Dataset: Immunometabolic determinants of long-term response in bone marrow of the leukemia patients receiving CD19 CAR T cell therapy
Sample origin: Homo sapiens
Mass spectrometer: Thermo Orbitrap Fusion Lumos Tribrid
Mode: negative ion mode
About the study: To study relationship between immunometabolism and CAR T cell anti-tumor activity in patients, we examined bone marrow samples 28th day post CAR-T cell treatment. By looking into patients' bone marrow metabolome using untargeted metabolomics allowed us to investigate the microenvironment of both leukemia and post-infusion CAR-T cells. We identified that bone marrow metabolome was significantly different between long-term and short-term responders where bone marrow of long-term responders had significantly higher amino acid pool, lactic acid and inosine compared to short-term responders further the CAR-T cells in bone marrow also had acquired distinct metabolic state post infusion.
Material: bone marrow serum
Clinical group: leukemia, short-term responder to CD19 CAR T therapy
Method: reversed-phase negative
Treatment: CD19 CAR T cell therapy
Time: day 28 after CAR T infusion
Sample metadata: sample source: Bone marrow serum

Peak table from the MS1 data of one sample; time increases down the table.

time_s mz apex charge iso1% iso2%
220 326.0884 1.2e8 1 16 2
220 675.1659 7.0e6 1 33 8
220 348.0701 6.5e6 1 17 3
220 434.0211 6.5e6 1 22 6
220 471.0108 2.8e6 1 22 4
220 150.0561 2.4e6 1 10 -
220 426.0136 1.9e6 1 22 14
220 706.0957 1.6e6 1 54 17
220 743.1066 1.5e6 1 40 15
221 653.1841 1.5e7 1 33 9
221 394.0756 1.7e6 1 19 3
242 115.0401 1.5e6 1 6 -
250 319.0132 2.9e6 1 12 7
251 318.0102 2.3e6 - - -
284 172.9373 1.5e6 - - -
297 182.0282 2.9e6 1 9 5
297 269.0602 1.5e6 1 12 4
300 246.0078 1.4e7 1 9 5
300 170.9416 1.7e6 - - -
308 168.0303 2.4e6 1 8 -
315 198.9364 9.8e6 - - -
325 428.0776 5.1e6 1 19 3
327 184.0621 6.0e6 1 9 -
327 224.0548 1.9e6 1 8 -
329 529.1680 1.8e6 1 26 -
330 310.8978 1.8e6 1 9 99
330 160.8422 1.4e6 - - -
330 230.0127 3.0e8 1 9 4
330 150.0561 1.5e7 1 9 -
330 483.0150 1.4e7 1 20 8
330 461.0334 4.1e6 1 19 7
330 506.0908 2.9e6 1 21 8
330 303.9944 1.8e6 1 11 6
331 383.9511 2.9e6 1 15 10
331 298.0004 1.9e6 1 10 5
332 349.0170 1.8e6 1 12 8
334 356.0987 2.3e7 1 17 3
334 378.0806 1.7e6 1 18 -
334 464.0316 1.4e6 1 23 -
334 218.1034 2.1e6 1 9 -
334 373.1139 1.5e6 1 18 -
337 274.0027 1.4e6 1 9 -
339 451.1474 3.1e6 1 21 4
340 147.0664 1.3e6 1 6 -
344 117.0557 9.3e6 1 6 1
345 195.0523 1.3e7 1 7 -
346 470.6687 3.6e6 2 40 -
346 942.3440 3.0e6 1 39 13
346 203.0824 1.9e7 1 12 -
346 194.0458 5.4e6 - - -
346 429.1544 4.4e6 1 23 -
346 357.0207 4.1e6 1 20 6
346 271.0699 4.0e6 1 13 -
346 515.1050 2.4e6 1 33 -
346 407.1726 1.5e6 - - -
352 179.0575 8.4e6 1 7 -
353 260.0233 3.3e7 1 10 4
353 181.0507 3.7e6 1 10 -
354 188.9863 1.8e7 1 6 4
354 186.0773 5.4e6 1 9 -
354 484.1727 2.0e6 1 27 5
355 355.0719 2.4e6 1 14 3
357 357.0828 1.8e6 1 16 -
358 181.0507 4.8e6 1 10 -
358 121.0295 3.2e6 1 7 -
358 372.0759 1.7e6 1 18 -
359 481.1578 1.9e6 1 22 -
361 465.1630 3.9e6 1 23 4
363 903.4695 2.3e6 1 46 13
363 391.0277 1.7e6 1 17 8
367 182.0281 7.1e6 1 9 4
367 311.0709 5.1e6 1 14 5
367 465.1629 1.7e6 1 22 -
368 470.0875 1.3e7 1 21 3
368 294.0556 1.6e6 1 13 -
369 268.0397 2.8e6 1 11 4
370 298.0868 2.1e6 1 13 -
370 254.0605 2.0e6 1 12 -
372 309.1193 2.3e6 1 13 -
372 258.0441 1.8e6 1 11 3
377 475.1360 2.2e6 1 24 -
379 601.7775 1.3e7 2 65 -
379 612.7681 1.8e6 2 63 -
380 673.8041 4.3e6 2 72 -
380 172.9914 8.7e6 1 6 5
380 1018.4965 2.4e6 1 54 18
380 630.2883 1.5e6 2 57 -
381 766.8356 1.4e6 2 89 -
381 353.1454 4.6e6 1 16 2
383 246.0384 2.5e6 1 11 -
383 178.0509 7.5e7 1 10 -
383 134.0611 4.4e6 1 9 -
383 379.0912 2.9e6 1 20 4
383 197.8080 1.7e6 - - -
383 338.8926 1.6e6 - - -
383 331.9893 1.6e6 1 12 -
383 340.8896 1.4e6 - - -
383 195.8110 1.4e6 - - -
384 129.0557 1.1e7 1 7 -
384 731.3175 1.4e7 2 76 -
